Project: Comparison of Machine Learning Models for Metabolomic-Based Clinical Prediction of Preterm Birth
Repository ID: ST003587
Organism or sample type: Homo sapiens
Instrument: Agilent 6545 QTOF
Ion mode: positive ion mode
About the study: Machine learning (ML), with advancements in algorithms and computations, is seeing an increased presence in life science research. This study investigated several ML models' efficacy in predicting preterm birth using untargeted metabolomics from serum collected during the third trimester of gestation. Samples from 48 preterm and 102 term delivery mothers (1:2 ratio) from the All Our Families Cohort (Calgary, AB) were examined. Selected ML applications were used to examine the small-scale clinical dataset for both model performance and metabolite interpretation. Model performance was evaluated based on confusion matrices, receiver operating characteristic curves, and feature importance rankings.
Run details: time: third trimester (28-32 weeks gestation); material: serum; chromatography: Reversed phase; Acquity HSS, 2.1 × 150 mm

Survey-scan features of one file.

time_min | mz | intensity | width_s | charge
14.77 | 70.991 | 2.7e3 | 9 | -
14.78 | 160.949 | 1.0e3 | 11 | -
14.80 | 252.973 | 6.3e2 | 25 | -
14.81 | 253.252 | 7.4e2 | 8 | -
14.81 | 299.258 | 1.9e3 | 9 | 1
14.82 | 656.426 | 5.8e2 | 19 | 1
14.82 | 263.237 | 9.7e2 | 10 | -
14.86 | 595.492 | 6.3e2 | 7 | -
14.89 | 597.507 | 1.3e3 | 9 | 1
14.89 | 614.534 | 2.6e3 | 12 | 1
14.92 | 655.424 | 1.6e3 | 13 | -
15.05 | 90.507 | 6.2e2 | 3 | -
18.45 | 338.340 | 7.1e2 | 2 | -
18.47 | 143.033 | 1.3e3 | 2 | -
18.47 | 959.961 | 1.0e3 | 3 | -
